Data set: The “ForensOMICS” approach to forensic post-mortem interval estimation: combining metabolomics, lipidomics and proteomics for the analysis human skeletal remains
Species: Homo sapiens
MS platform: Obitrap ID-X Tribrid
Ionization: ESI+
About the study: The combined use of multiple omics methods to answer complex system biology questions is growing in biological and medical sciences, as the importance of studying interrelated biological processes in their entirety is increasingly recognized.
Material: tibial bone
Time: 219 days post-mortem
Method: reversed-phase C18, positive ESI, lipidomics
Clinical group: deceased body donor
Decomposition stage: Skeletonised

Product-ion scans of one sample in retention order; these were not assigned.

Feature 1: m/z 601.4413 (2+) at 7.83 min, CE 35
productMz <- c(133.0861, 173.4580, 147.3598, 177.1125, 221.1395, 147.3487, 147.3692, 283.1760, 416.2612, 147.3399, 967.1492, 887.5859, 134.0894, 467.0777, 314.3145, 812.3331, 402.9827, 947.2589, 313.3097, 381.6443, 147.3300, 145.1568, 147.3784, 117.0911, 183.0855, 143.8797, 115.2900, 144.8711, 147.3882)
intensity <- c(100, 65, 36, 34, 22, 16, 16, 16, 14, 13, 13, 13, 12, 12, 11, 11, 11, 11, 11, 10, 10, 9, 9, 8, 8, 8, 8, 8, 8)

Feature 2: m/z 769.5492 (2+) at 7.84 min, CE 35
productMz <- c(133.0860, 173.4561, 177.1123, 221.1389, 173.4656, 769.5476, 199.1263, 341.3430, 309.1906, 1256.9054, 1092.6741, 1477.0580, 1125.8347, 1048.6521, 1300.9371, 839.2461, 131.0704, 161.1177, 399.8169, 338.9463, 626.0156, 634.6120, 961.5941, 613.9411, 581.5184, 248.5412, 155.0992, 218.5076, 133.7075, 153.3681)
intensity <- c(100, 41, 32, 23, 23, 17, 11, 11, 10, 10, 9, 9, 8, 8, 8, 8, 7, 7, 7, 7, 7, 7, 7, 6, 6, 6, 6, 6, 6, 5)

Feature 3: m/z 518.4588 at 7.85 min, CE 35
productMz <- c(89.0599, 133.0863, 151.0966, 231.7874, 240.2635, 164.9721, 236.7383, 87.8739, 94.0163, 263.8175)
intensity <- c(100, 79, 64, 37, 36, 31, 31, 28, 26, 26)

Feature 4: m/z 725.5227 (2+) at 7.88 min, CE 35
productMz <- c(133.0861, 685.4371, 177.1125, 173.4639, 221.1389, 341.3431, 173.4545, 717.5095, 178.1160, 265.1650, 367.3360, 134.0895, 283.1759, 199.1257, 962.6019, 236.1503, 718.0082, 1126.8308, 131.0704, 1213.8817, 1125.8231, 353.2180, 1257.9022, 978.8607, 488.3998, 1005.6311, 961.5980, 708.6021, 634.5295, 385.3711, 944.5699, 199.6273, 791.6982, 894.9836, 811.4753, 208.3240)
intensity <- c(100, 72, 45, 43, 28, 16, 16, 15, 11, 11, 10, 9, 9, 9, 9, 8, 8, 7, 7, 7, 7, 7, 7, 7, 6, 6, 6, 6, 6, 6, 6, 6, 6, 6, 6, 5)

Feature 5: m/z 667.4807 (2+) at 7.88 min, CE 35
productMz <- c(173.4634, 133.0861, 173.4544, 311.2956, 669.4187, 283.2636, 221.1389, 930.0576, 242.1717, 909.0820, 429.9494, 190.4067, 177.1119, 249.0534, 320.0415, 313.3368, 280.2423, 237.9742, 285.4199, 214.9407, 156.1501, 168.0484, 120.1591, 126.6689, 124.5733)
intensity <- c(100, 68, 35, 29, 27, 22, 21, 16, 14, 14, 14, 13, 13, 12, 12, 12, 11, 11, 11, 10, 10, 10, 10, 9, 9)

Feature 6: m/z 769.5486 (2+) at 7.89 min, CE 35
productMz <- c(133.0860, 177.1125, 769.5481, 173.4560, 221.1388, 173.4657, 341.3425, 385.3692, 685.4359, 283.1754, 1048.6399, 761.5375, 199.1247, 175.0968, 229.6521, 131.0703, 1004.6257, 1158.1182, 547.7836, 484.9567, 707.4752, 378.0011, 534.2729, 144.9845, 458.7520, 153.4346, 203.0963, 289.2052, 134.5366, 192.9937, 155.0987, 147.8942)
intensity <- c(100, 58, 35, 33, 30, 26, 25, 15, 14, 13, 13, 12, 10, 9, 9, 9, 8, 8, 8, 8, 7, 7, 7, 6, 6, 6, 6, 6, 6, 6, 5, 5)

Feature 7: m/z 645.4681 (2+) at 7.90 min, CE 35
productMz <- c(173.4592, 133.0860, 177.1125, 221.1385, 175.0972, 829.5127, 243.1525, 515.5491, 1089.4954, 225.6476, 211.6910, 397.2438, 1073.2518, 421.1615, 199.1254, 250.9052, 358.3904, 256.7486, 368.2448, 934.6724, 1028.7773, 1023.9785, 388.0240, 429.6235, 221.8204, 456.5546, 178.6810, 460.6039, 369.2702, 199.5141, 323.2744, 179.7706, 117.0911, 131.7638, 127.0711, 144.7288)
intensity <- c(100, 84, 37, 21, 14, 13, 12, 12, 12, 11, 10, 10, 10, 10, 10, 10, 10, 10, 10, 10, 10, 10, 10, 10, 10, 9, 9, 9, 9, 9, 9, 8, 8, 7, 7, 7)

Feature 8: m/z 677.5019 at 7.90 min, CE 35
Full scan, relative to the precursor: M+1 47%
productMz <- c(151.0618)
intensity <- c(100)

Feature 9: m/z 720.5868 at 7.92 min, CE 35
productMz <- c(184.0750, 86.0971, 565.5211, 125.0007, 251.7550, 325.1756, 125.9448, 319.9444, 395.2066, 192.9370, 357.9235, 244.0308, 391.7306, 246.1855, 136.8853, 297.2814, 404.6573)
intensity <- c(100, 8, 5, 4, 4, 4, 3, 3, 3, 3, 3, 3, 3, 3, 3, 3, 3)

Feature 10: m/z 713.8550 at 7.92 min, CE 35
productMz <- c(668.4766, 89.0603, 616.5660, 488.9495, 256.9986, 316.8322, 521.3722, 358.4043)
intensity <- c(100, 59, 38, 34, 32, 32, 31, 30)

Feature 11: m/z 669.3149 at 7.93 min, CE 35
productMz <- c(89.0597, 133.0861, 358.7973, 401.7930, 473.2723, 517.6271, 491.5649, 316.7344, 399.2500)
intensity <- c(100, 58, 39, 39, 39, 38, 38, 38, 37)

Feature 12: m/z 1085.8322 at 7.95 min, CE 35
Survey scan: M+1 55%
productMz <- c(422.3795, 423.3830)
intensity <- c(100, 67)

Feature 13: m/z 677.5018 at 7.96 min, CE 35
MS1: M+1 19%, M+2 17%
productMz <- c(151.0618, 677.4916)
intensity <- c(100, 5)

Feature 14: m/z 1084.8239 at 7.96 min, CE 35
productMz <- c(422.3796)
intensity <- c(100)

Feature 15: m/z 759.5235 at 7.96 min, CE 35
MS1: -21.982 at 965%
productMz <- c(97.0760, 184.0734, 652.5420, 210.2050, 464.7544, 450.0064, 212.1923, 155.0827, 171.0490)
intensity <- c(100, 9, 4, 3, 3, 3, 3, 3, 2)

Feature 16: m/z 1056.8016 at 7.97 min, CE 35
productMz <- c(377.3280, 195.1230, 326.1064, 500.4064, 918.3120, 643.7701, 194.1940, 234.9409, 178.1053, 147.1853, 170.8543, 119.0544, 137.8999, 110.9707)
intensity <- c(100, 52, 18, 17, 17, 17, 15, 14, 14, 13, 13, 12, 12, 9)

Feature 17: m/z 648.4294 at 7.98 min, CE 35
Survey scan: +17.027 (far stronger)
productMz <- c(376.4496, 592.7349, 322.0532, 137.9289, 275.1477, 93.9115, 285.9408, 142.9059)
intensity <- c(100, 92, 83, 80, 73, 69, 69, 63)

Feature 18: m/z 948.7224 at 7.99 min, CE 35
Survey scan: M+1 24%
productMz <- c(133.0861, 177.1129, 927.1902, 594.0294, 419.8427, 870.9268, 607.7073, 404.7528, 423.4857, 314.0796, 217.8916, 144.9975, 133.0701, 117.9621, 122.0071, 123.8701)
intensity <- c(100, 63, 53, 53, 51, 50, 48, 45, 45, 43, 43, 40, 36, 33, 31, 30)

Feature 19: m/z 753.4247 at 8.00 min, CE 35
productMz <- c(685.4366, 89.1072, 133.0861, 660.6226, 532.8992, 663.8080, 300.0033, 228.2039, 563.8960, 143.0159)
intensity <- c(100, 11, 4, 3, 3, 3, 3, 3, 3, 2)

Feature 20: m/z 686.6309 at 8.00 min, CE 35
productMz <- c(133.0858, 89.0598)
intensity <- c(100, 87)

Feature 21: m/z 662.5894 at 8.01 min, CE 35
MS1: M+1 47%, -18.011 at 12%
productMz <- c(662.5890, 78.0473, 191.7983, 415.0887, 215.8325, 144.1029, 596.1142, 116.9699, 98.9390)
intensity <- c(100, 8, 7, 7, 7, 7, 7, 6, 6)

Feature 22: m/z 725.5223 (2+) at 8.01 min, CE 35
productMz <- c(685.4373, 686.4396, 133.0861, 727.6262, 173.4635, 429.3744, 236.1498, 177.1123, 165.0914, 488.3966, 474.3816, 173.4544, 709.6124, 727.0264, 447.3842, 691.6027, 221.1390, 134.0894, 727.5616, 708.6116, 456.3699, 144.1022, 866.7598, 306.7631, 338.2160, 648.7254, 163.1269, 175.0963, 377.5431, 145.1192, 185.4838, 144.5996, 170.7179, 135.1967, 147.9560, 125.1326)
intensity <- c(100, 57, 44, 44, 42, 27, 24, 19, 19, 19, 15, 12, 11, 9, 9, 8, 8, 7, 7, 7, 6, 6, 6, 6, 6, 5, 5, 5, 4, 4, 4, 4, 4, 4, 4, 4)

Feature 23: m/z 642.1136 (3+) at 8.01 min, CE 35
productMz <- c(173.4626, 173.0809, 1924.9667, 241.2165, 415.2555, 624.5135, 177.1122, 173.4533, 429.2317, 1159.1458, 1070.4258, 218.8078, 734.2548, 428.2697, 404.1508, 391.2323, 448.8777, 211.7457, 202.3694, 203.3446, 181.0323, 197.7399, 164.4117)
intensity <- c(100, 67, 39, 35, 32, 27, 26, 26, 25, 20, 18, 18, 18, 16, 16, 16, 16, 15, 15, 14, 14, 13, 12)

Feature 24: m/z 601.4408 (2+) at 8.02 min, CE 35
productMz <- c(133.0860, 173.4618, 177.1123, 221.1388, 416.2578, 417.2601, 585.4515, 593.4262, 134.0892, 313.3112, 1010.7503, 921.6975, 490.7482, 1179.4395, 965.1718, 265.5742, 265.1619, 117.0910, 349.2924, 629.7982, 330.0970, 314.1635, 460.8961, 134.8080, 283.1754, 179.2628, 131.0703, 210.0340, 174.8481, 139.6661, 121.0446, 114.6968, 119.7816, 113.0031, 117.9246)
intensity <- c(100, 79, 50, 21, 19, 19, 16, 15, 12, 12, 9, 9, 9, 9, 9, 9, 8, 8, 8, 8, 8, 8, 8, 8, 7, 7, 7, 6, 6, 6, 6, 6, 5, 5, 5)

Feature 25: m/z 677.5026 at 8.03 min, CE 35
productMz <- c(151.0618, 383.3333, 427.2738, 267.8617, 110.0347, 102.0873, 95.8982)
intensity <- c(100, 13, 4, 4, 4, 3, 3)

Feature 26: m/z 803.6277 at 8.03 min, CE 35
productMz <- c(184.0737, 803.6281, 185.0773, 186.0781, 125.0000, 391.0810, 458.4391, 241.8943, 273.1972, 181.1447, 153.9750, 121.9313)
intensity <- c(100, 32, 28, 20, 7, 3, 3, 3, 3, 2, 2, 2)

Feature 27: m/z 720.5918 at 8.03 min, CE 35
productMz <- c(720.5980, 184.0751, 144.8982, 421.0406, 258.0634, 661.7269, 89.9847)
intensity <- c(100, 79, 19, 17, 15, 15, 15)

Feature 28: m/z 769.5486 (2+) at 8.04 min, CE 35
productMz <- c(173.4614, 133.0861, 177.1126, 221.1389, 769.5496, 353.2182, 1076.8884, 761.5345, 155.0998, 352.5942, 397.2476, 353.5659, 243.1510, 164.8164, 150.8976, 144.6535, 167.5197, 162.4369, 134.4190)
intensity <- c(100, 82, 48, 34, 14, 11, 11, 11, 9, 9, 9, 9, 8, 7, 7, 7, 7, 7, 6)

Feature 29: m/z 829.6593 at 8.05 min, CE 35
productMz <- c(829.6469, 184.0735, 601.8889, 684.4528, 509.4117, 379.0326, 325.3504, 286.7033, 247.2004, 141.9808, 155.8253, 178.8362, 141.9742, 142.0484, 109.9145, 98.9526, 90.0174)
intensity <- c(100, 90, 40, 39, 36, 34, 33, 30, 29, 26, 26, 26, 24, 23, 23, 18, 17)

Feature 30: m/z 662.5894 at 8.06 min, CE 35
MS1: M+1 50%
productMz <- c(662.5887, 353.3531, 617.5997, 336.3271, 284.1868, 422.1705, 651.1375)
intensity <- c(100, 1, 1, 1, 1, 1, 1)

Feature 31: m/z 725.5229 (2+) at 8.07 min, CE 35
productMz <- c(236.1496, 474.3802, 488.3960, 727.6284, 173.4567, 133.0860, 456.3698, 177.1122, 470.3855, 173.4662, 429.3739, 144.1020, 165.0911, 708.6027, 221.1384, 727.0303, 134.0894, 685.4377, 475.3835, 162.1130, 537.2352, 1261.8091, 175.0966, 1451.1816, 1075.5568, 1308.1985, 342.6506, 273.3044, 335.5770, 361.7522, 235.6633, 248.3690, 211.3754, 131.6904, 131.0700)
intensity <- c(100, 89, 54, 54, 43, 31, 24, 18, 18, 18, 11, 10, 10, 8, 8, 8, 8, 7, 7, 6, 5, 5, 5, 5, 5, 5, 5, 4, 4, 4, 4, 4, 4, 3, 3)

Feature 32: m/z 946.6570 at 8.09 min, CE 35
productMz <- c(133.0863, 297.7265, 592.6342, 564.8500, 309.7321, 222.1393, 211.1820, 202.7686, 161.9192, 141.0644, 108.8970, 108.0838, 101.0970, 104.1431)
intensity <- c(100, 84, 81, 80, 77, 77, 76, 68, 63, 58, 45, 45, 39, 35)

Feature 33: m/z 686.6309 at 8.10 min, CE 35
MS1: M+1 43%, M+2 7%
productMz <- c(113.0597, 133.0863, 89.0597, 177.1122, 259.7232, 340.0376, 118.0968, 131.8511, 111.1176, 91.9150)
intensity <- c(100, 76, 49, 44, 39, 36, 36, 33, 32, 31)

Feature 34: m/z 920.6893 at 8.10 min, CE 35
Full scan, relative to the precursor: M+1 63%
productMz <- c(133.0864, 809.4868, 274.0777, 200.2137, 226.9424, 102.1194, 109.9790, 97.0376)
intensity <- c(100, 67, 61, 56, 48, 40, 32, 30)

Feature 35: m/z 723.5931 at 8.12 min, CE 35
productMz <- c(495.2690, 429.3769, 394.3076, 165.0924, 175.8666, 194.1863, 434.0200, 363.2496, 143.9405, 131.9502)
intensity <- c(100, 88, 84, 83, 77, 73, 72, 69, 67, 63)

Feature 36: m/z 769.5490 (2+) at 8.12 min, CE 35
productMz <- c(133.0860, 173.4627, 177.1124, 221.1387, 341.3428, 769.5450, 131.0705, 385.3696, 265.1659, 1004.6171, 761.5403, 283.1756, 1256.9020, 173.4532, 243.1521, 1168.8464, 353.2178, 1300.9316, 1345.9540, 1093.6770, 809.8549, 161.1173, 1005.6196, 1180.7362, 134.0893, 309.1920, 204.6638, 251.6646, 199.1250, 416.0656, 402.2387, 328.8009, 175.9044, 167.8194, 136.3871, 137.5656)
intensity <- c(100, 49, 47, 23, 15, 13, 10, 10, 10, 9, 9, 9, 8, 8, 8, 7, 7, 7, 6, 6, 6, 6, 5, 5, 5, 5, 5, 5, 5, 4, 4, 4, 4, 4, 4, 4)

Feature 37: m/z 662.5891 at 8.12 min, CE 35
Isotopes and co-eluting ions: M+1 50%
productMz <- c(662.5887, 617.5978, 336.3269, 353.3536)
intensity <- c(100, 2, 1, 1)

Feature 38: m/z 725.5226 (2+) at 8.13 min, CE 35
productMz <- c(173.4605, 133.0861, 236.1498, 727.6292, 474.3802, 488.3958, 147.3545, 177.1125, 429.3735, 727.0304, 147.3650, 718.0119, 221.1388, 221.6411, 147.3459, 165.0911, 1079.4988, 158.8097, 134.0894, 1150.2196, 1254.4594, 147.3741, 147.3355, 556.5934, 383.9847, 199.1254, 463.5299, 478.4810, 418.0190, 165.9045, 399.6563, 177.9281, 172.4384, 155.8544, 136.2935, 130.2030)
intensity <- c(100, 86, 82, 58, 45, 45, 43, 36, 32, 30, 26, 23, 19, 18, 17, 17, 16, 15, 15, 15, 15, 14, 14, 14, 14, 14, 14, 13, 13, 12, 12, 12, 12, 11, 11, 10)

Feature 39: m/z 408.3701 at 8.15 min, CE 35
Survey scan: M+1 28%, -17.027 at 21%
productMz <- c(89.0597, 71.0857, 195.1236, 277.1861, 111.0402, 351.4342, 154.8523, 168.9488, 149.9595)
intensity <- c(100, 48, 41, 40, 36, 35, 34, 33, 33)

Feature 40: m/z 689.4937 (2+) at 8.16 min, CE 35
productMz <- c(151.0618, 173.4587, 691.5225)
intensity <- c(100, 8, 7)
